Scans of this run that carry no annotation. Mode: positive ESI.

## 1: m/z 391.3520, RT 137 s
57.074   3 | 59.063   11 | 71.087   4 | 113.133   3 | 149.022   100 | 167.034   16 | 279.157   9 | 391.354   44

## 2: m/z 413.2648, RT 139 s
59.062   6 | 88.115   1 | 98.976   1 | 133.062   2 | 295.193   11 | 295.209   6 | 297.231   1 | 301.141   6 | 312.169   3 | 353.159   4 | 353.237   7 | 354.218   1 | 354.241   1 | 355.212   2 | 355.291   1 | 377.180   1 | 395.362   1 | 396.174   1 | 413.266   100

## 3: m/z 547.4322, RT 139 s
146.982   16 | 341.304   4 | 342.307   20 | 487.277   9 | 487.298   10 | 488.281   100 | 529.422   8 | 547.428   68

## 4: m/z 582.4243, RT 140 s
184.073   21 | 506.360   5 | 511.404   3 | 524.370   100 | 547.428   3 | 565.442   4 | 582.424   27

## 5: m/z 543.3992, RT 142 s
59.062   1 | 104.106   1 | 311.296   1 | 319.237   1 | 321.240   5 | 329.200   2 | 330.212   1 | 454.405   2 | 459.220   1 | 472.415   1 | 483.158   1 | 490.415   1 | 490.444   2 | 499.182   1 | 506.354   1 | 513.795   1 | 525.392   1 | 526.342   1 | 526.433   2 | 526.465   2 | 541.670   1 | 543.401   100

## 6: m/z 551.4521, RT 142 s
59.063   10 | 119.084   18 | 120.090   6 | 133.063   7 | 184.073   8 | 185.081   4 | 237.164   7 | 238.166   9 | 279.140   9 | 295.192   5 | 309.132   3 | 310.136   5 | 400.210   4 | 413.182   4 | 414.208   5 | 491.217   3 | 506.361   4 | 515.444   7 | 533.450   12 | 533.476   6 | 534.291   100 | 551.448   99

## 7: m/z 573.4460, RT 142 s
88.111   1 | 263.199   1 | 277.219   1 | 279.234   1 | 295.280   1 | 301.138   1 | 387.320   2 | 401.335   1 | 411.342   1 | 453.176   8 | 459.362   3 | 473.353   1 | 513.181   2 | 513.326   5 | 514.302   1 | 529.199   1 | 537.450   2 | 538.427   1 | 543.312   1 | 554.339   1 | 555.442   16 | 573.447   100

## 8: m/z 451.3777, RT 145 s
59.063   7 | 81.070   2 | 109.106   3 | 162.947   4 | 167.099   1 | 173.080   6 | 305.248   4 | 392.284   11 | 415.342   11 | 415.369   20 | 433.359   50 | 433.405   24 | 434.148   19 | 434.366   7 | 451.371   100

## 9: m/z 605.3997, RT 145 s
59.062   1 | 301.142   14 | 301.208   1 | 322.211   1 | 323.215   2 | 327.226   26 | 339.252   1 | 487.272   1 | 488.272   1 | 488.294   1 | 546.363   1 | 547.353   4 | 547.385   1 | 587.452   1 | 603.550   1 | 605.400   100

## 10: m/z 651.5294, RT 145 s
59.062   11 | 184.072   16 | 185.074   3 | 219.176   1 | 321.244   1 | 447.224   1 | 524.385   3 | 591.443   2 | 593.491   2 | 634.294   1 | 634.349   2 | 649.374   1 | 651.527   100

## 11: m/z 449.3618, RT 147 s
59.062   9 | 95.083   1 | 135.118   1 | 139.078   2 | 145.106   2 | 329.202   6 | 333.283   1 | 389.241   6 | 395.328   1 | 395.352   1 | 403.344   3 | 403.365   5 | 413.335   5 | 413.353   4 | 414.362   3 | 431.346   19 | 432.302   5 | 432.346   9 | 434.278   3 | 449.357   100

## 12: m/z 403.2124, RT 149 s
59.063   2 | 199.135   4 | 321.210   52 | 339.210   5 | 343.197   13 | 343.234   2 | 362.222   1 | 362.245   6 | 368.329   2 | 386.309   2 | 403.214   100

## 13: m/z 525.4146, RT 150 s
86.098   5 | 104.108   27 | 105.111   8 | 124.999   6 | 166.063   2 | 184.074   100 | 185.076   34 | 258.111   3 | 341.305   2 | 342.310   9 | 448.290   4 | 507.365   79 | 523.705   7

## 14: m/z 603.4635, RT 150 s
321.210   63 | 562.384   1 | 585.445   1 | 603.463   100

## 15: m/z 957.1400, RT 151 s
104.106   4 | 487.277   4 | 546.355   52 | 547.354   4 | 547.376   5 | 616.184   3 | 617.165   1 | 617.195   8 | 815.540   1 | 815.992   4 | 816.023   10 | 954.088   1 | 957.149   100

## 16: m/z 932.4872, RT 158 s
581.241   12 | 637.306   100 | 654.332   50 | 932.483   17

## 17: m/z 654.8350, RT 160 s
337.024   5 | 393.087   5 | 469.117   3 | 525.181   17 | 526.184   3 | 581.243   60 | 582.248   14 | 637.306   100 | 638.311   47

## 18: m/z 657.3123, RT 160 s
525.178   2 | 527.186   3 | 528.191   5 | 581.245   8 | 582.248   5 | 583.247   11 | 584.250   28 | 637.305   20 | 638.309   17 | 639.314   8 | 640.315   100 | 654.327   2 | 655.339   3

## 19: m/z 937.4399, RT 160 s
301.141   40 | 659.288   96 | 937.441   100

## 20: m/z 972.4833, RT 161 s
581.243   13 | 637.305   100 | 638.310   7 | 654.333   40 | 655.332   2 | 972.483   34

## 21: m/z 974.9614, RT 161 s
581.241   11 | 637.306   100 | 638.308   10 | 639.318   5 | 640.321   3 | 654.330   23 | 655.329   4 | 659.288   67 | 660.291   4 | 966.449   4 | 974.962   91

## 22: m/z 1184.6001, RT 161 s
119.085   2 | 397.203   5 | 411.180   2 | 531.275   100 | 548.301   12 | 637.304   9 | 654.334   3 | 1184.605   56

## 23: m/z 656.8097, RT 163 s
525.182   4 | 526.182   3 | 527.189   7 | 581.244   15 | 582.245   9 | 583.248   37 | 637.304   50 | 638.307   3 | 639.312   100 | 640.316   10 | 648.297   2 | 654.332   8 | 656.809   17

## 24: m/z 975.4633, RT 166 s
339.153   4 | 581.218   3 | 581.255   4 | 582.266   3 | 637.302   44 | 638.297   9 | 638.320   12 | 655.339   4 | 655.364   6 | 659.282   41 | 660.287   9 | 660.301   4 | 696.373   6 | 697.381   7 | 913.258   5 | 913.356   4 | 915.217   4 | 915.341   5 | 915.439   8 | 945.224   4 | 966.920   11 | 975.470   100

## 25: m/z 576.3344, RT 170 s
119.084   25 | 133.064   5 | 235.148   2 | 263.128   9 | 280.159   2 | 307.114   3 | 397.196   11 | 411.182   5 | 531.272   98 | 558.459   10 | 576.328   100

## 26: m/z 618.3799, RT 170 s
88.111   100 | 337.233   23 | 338.234   16 | 339.243   19 | 340.256   14 | 382.171   5 | 400.186   5 | 531.270   14 | 558.343   8 | 616.446   4 | 616.495   10

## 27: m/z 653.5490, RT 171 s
59.062   9 | 163.115   1 | 219.172   11 | 310.284   1 | 468.185   1 | 524.276   5 | 580.333   3 | 580.342   1 | 593.294   2 | 593.418   1 | 635.377   1 | 636.409   1 | 637.305   1 | 653.541   100

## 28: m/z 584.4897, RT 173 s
59.062   3 | 88.113   5 | 159.080   13 | 175.012   3 | 219.174   6 | 220.177   4 | 231.075   6 | 251.202   3 | 269.204   7 | 277.221   3 | 371.235   8 | 483.197   12 | 524.345   3 | 531.428   13 | 531.462   5 | 539.232   5 | 539.260   48 | 549.425   3 | 549.456   13 | 549.487   3 | 567.462   16 | 584.485   100

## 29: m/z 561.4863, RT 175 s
81.070   1 | 235.174   1 | 293.245   1 | 321.273   1 | 405.367   1 | 419.386   1 | 435.342   2 | 449.352   3 | 502.305   8 | 505.152   1 | 525.447   3 | 543.458   4 | 543.487   3 | 559.464   2 | 561.485   100

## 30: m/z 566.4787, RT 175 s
181.115   4 | 184.071   11 | 217.195   5 | 233.096   4 | 251.202   7 | 252.195   5 | 277.222   10 | 279.237   8 | 289.226   5 | 415.363   3 | 495.428   24 | 503.410   3 | 510.357   50 | 513.426   28 | 513.460   4 | 531.133   4 | 531.440   100 | 531.478   7 | 548.398   5 | 549.339   7 | 549.446   75 | 566.479   25

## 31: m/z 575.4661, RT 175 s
149.023   6 | 150.025   3 | 205.083   3 | 279.158   10 | 280.160   9 | 291.227   2 | 389.341   3 | 403.367   4 | 415.314   2 | 433.158   5 | 433.326   2 | 447.340   3 | 447.362   2 | 461.361   3 | 475.385   2 | 503.414   2 | 519.122   3 | 521.424   2 | 521.447   2 | 539.448   7 | 557.456   29 | 575.463   100

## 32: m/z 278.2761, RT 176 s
57.074   7 | 67.057   5 | 97.992   5 | 98.975   76 | 100.972   5 | 107.074   22 | 141.093   4 | 149.021   79 | 149.121   6 | 158.010   100 | 160.119   4 | 205.084   20 | 218.074   4 | 220.073   9 | 243.125   19 | 260.178   10 | 261.133   5 | 261.209   2 | 261.249   17

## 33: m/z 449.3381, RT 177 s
59.062   100 | 83.083   3 | 367.252   4 | 385.303   2 | 389.354   5 | 413.336   7 | 431.372   12 | 432.332   5 | 432.358   5

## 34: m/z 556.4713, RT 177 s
107.050   3 | 159.080   14 | 175.015   4 | 231.078   4 | 253.119   3 | 281.053   2 | 355.070   3 | 357.067   5 | 371.106   4 | 373.103   10 | 483.194   10 | 539.153   2 | 539.255   100 | 556.477   3

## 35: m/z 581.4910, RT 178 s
59.062   29 | 295.100   5 | 301.143   77 | 302.147   100 | 303.150   74 | 416.357   4 | 461.321   6 | 477.236   4 | 477.256   26 | 493.350   2 | 494.232   4 | 521.264   3 | 521.343   13 | 525.185   5 | 527.481   5 | 545.470   7 | 545.506   15 | 546.474   14 | 563.459   10 | 563.517   6 | 564.444   13 | 564.473   9

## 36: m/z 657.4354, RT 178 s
59.063   3 | 301.141   40 | 375.177   2 | 375.194   1 | 377.189   1 | 377.205   1 | 379.282   13 | 446.345   1 | 584.251   2 | 597.349   1 | 603.435   1 | 616.168   1 | 621.442   1 | 640.308   3 | 655.317   1 | 655.466   3 | 657.436   100

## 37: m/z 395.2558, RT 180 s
57.073   1 | 59.060   5 | 117.105   3 | 149.029   2 | 163.144   5 | 321.206   4 | 321.219   12 | 335.213   6 | 335.229   8 | 377.137   6 | 377.152   2 | 377.285   6 | 377.336   14 | 395.256   100

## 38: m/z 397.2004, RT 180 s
69.035   2 | 81.072   2 | 99.041   2 | 111.045   3 | 113.061   3 | 118.081   1 | 119.025   6 | 119.084   35 | 133.065   8 | 133.069   6 | 135.080   5 | 199.108   1 | 199.125   1 | 207.101   5 | 263.124   29 | 281.245   6 | 337.193   7 | 362.301   4 | 379.343   5 | 397.200   100

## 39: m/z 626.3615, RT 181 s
83.087   1 | 88.112   19 | 167.065   10 | 293.209   3 | 433.365   62 | 555.481   2 | 559.487   2 | 566.148   3 | 566.336   3 | 573.498   4 | 591.463   10 | 591.521   2 | 609.353   2 | 609.393   48 | 626.357   100

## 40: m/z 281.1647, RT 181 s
121.030   4 | 123.033   4 | 149.022   54 | 150.026   87 | 151.028   100 | 205.085   4 | 206.086   8 | 207.092   17 | 245.225   4 | 263.236   6 | 265.019   2 | 281.163   25

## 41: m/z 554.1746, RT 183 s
207.032   7 | 223.063   22 | 266.999   14 | 281.051   18 | 297.082   5 | 341.019   3 | 355.070   64 | 371.102   100 | 420.185   3 | 429.087   2 | 445.117   2 | 519.136   5 | 537.150   10 | 554.176   28

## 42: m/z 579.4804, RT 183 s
301.141   100 | 543.467   2 | 561.489   13

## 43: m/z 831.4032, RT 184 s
301.141   12 | 553.253   100 | 831.408   27

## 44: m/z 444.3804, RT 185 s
55.057   1 | 59.062   28 | 59.083   1 | 69.073   1 | 85.098   2 | 121.101   1 | 153.120   1 | 185.116   2 | 237.194   1 | 279.227   1 | 324.229   4 | 345.288   2 | 381.360   1 | 381.375   8 | 391.354   13 | 408.390   7 | 409.332   3 | 409.368   5 | 426.388   2 | 426.407   1 | 427.366   1 | 444.380   100

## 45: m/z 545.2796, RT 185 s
165.028   3 | 183.040   11 | 229.002   29 | 321.242   2 | 379.107   7 | 435.170   100 | 545.283   54

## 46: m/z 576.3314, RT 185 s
119.086   25 | 133.063   6 | 184.077   3 | 206.087   2 | 263.125   8 | 279.160   4 | 280.165   10 | 281.160   3 | 307.115   4 | 397.196   7 | 411.181   5 | 531.276   100 | 540.447   6 | 557.454   2 | 558.460   19 | 559.486   5 | 576.330   59

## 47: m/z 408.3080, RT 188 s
71.089   3 | 81.019   3 | 149.023   100 | 151.090   3 | 167.033   19 | 192.142   3 | 195.119   8 | 221.176   28 | 222.179   2 | 248.156   2 | 250.180   30 | 261.138   2 | 261.152   3 | 266.170   20 | 279.161   9 | 307.259   3 | 362.305   8 | 367.286   4 | 391.283   76 | 391.344   9 | 406.286   4 | 408.307   52

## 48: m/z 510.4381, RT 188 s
59.062   3 | 89.058   3 | 104.107   9 | 133.084   5 | 184.073   36 | 232.138   3 | 283.172   7 | 299.296   3 | 327.294   5 | 367.275   2 | 405.359   2 | 442.187   2 | 450.320   4 | 457.395   4 | 475.366   4 | 475.396   2 | 492.349   15 | 492.376   2 | 493.416   55 | 493.457   4 | 508.790   3 | 510.432   100

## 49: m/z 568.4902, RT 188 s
265.212   5 | 279.226   6 | 391.329   3 | 417.367   5 | 469.441   3 | 473.450   2 | 479.409   4 | 487.439   3 | 487.467   2 | 497.435   24 | 505.422   4 | 505.466   2 | 508.255   3 | 510.351   3 | 515.441   38 | 533.456   100 | 550.444   7 | 551.469   72 | 568.488   51

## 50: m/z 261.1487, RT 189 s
98.975   100 | 99.981   31 | 100.974   4 | 116.983   4 | 123.046   6 | 123.078   6 | 139.999   31 | 141.008   32 | 141.037   4 | 158.989   12 | 159.001   26 | 159.030   15 | 159.996   13 | 160.009   4 | 160.039   32 | 180.106   5 | 200.052   10 | 201.059   39 | 208.131   11 | 220.104   36 | 244.124   11 | 244.194   6

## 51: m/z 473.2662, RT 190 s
59.063   15 | 309.211   2 | 378.910   2 | 413.261   8 | 427.347   1 | 455.362   2 | 456.337   2 | 473.262   100

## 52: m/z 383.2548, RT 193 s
301.142   6 | 323.226   100 | 324.229   3 | 341.238   4 | 383.256   95

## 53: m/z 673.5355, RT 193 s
329.242   100 | 367.282   17 | 389.267   6 | 613.501   2 | 673.534   63

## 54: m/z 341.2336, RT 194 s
133.097   2 | 152.062   3 | 245.225   2 | 247.055   3 | 281.250   9 | 296.282   2 | 323.227   100 | 341.237   9

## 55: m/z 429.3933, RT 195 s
59.062   16 | 71.091   8 | 151.111   9 | 151.151   9 | 165.092   14 | 263.240   21 | 281.246   34 | 299.259   6 | 309.247   33 | 327.253   13 | 328.217   40 | 334.319   14 | 355.254   14 | 369.194   11 | 376.355   11 | 380.336   36 | 387.272   15 | 394.380   55 | 411.379   100 | 412.352   8 | 412.399   11 | 429.395   21

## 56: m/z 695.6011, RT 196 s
350.308   2 | 351.308   100 | 579.531   2 | 580.537   41 | 635.456   12 | 635.483   3 | 695.599   46

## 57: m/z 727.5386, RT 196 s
309.210   11 | 323.227   4 | 383.250   5 | 443.267   16 | 607.495   7 | 667.519   100 | 727.541   12

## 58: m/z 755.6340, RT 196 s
59.063   4 | 59.068   1 | 88.117   1 | 219.174   2 | 329.240   7 | 329.259   1 | 411.244   18 | 471.257   2 | 659.304   2 | 695.382   3 | 695.456   2 | 695.525   8 | 755.634   100

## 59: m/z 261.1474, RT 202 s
94.067   2 | 98.976   100 | 99.980   35 | 107.072   3 | 121.101   6 | 140.003   15 | 141.005   24 | 141.018   9 | 152.105   13 | 159.002   15 | 159.026   6 | 159.042   7 | 159.998   21 | 160.037   44 | 200.058   7 | 226.161   12

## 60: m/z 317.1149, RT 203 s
59.062   4 | 81.068   5 | 88.114   2 | 102.130   1 | 109.100   4 | 127.107   1 | 128.950   5 | 141.126   1 | 193.154   5 | 233.187   1 | 245.226   7 | 256.962   6 | 256.973   3 | 257.040   1 | 263.227   2 | 281.250   19 | 282.256   2 | 299.183   3 | 299.267   1 | 299.281   4 | 300.279   10 | 317.114   100

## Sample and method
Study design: Serum from people with fatty liver disease (NAFLD/NASH) was collected at baseline and after 1 and 12 months of subcutaneous leptin treatment. The study asks how the serum metabolome changes during leptin administration.
Method: positive mode QTOF
Run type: pooled QC
Data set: Metabolomics Workbench ST000677 - GNPS - Nonalcoholic steatohepatitis (NASH) changes with S.Q. Leptin administrations
Tags: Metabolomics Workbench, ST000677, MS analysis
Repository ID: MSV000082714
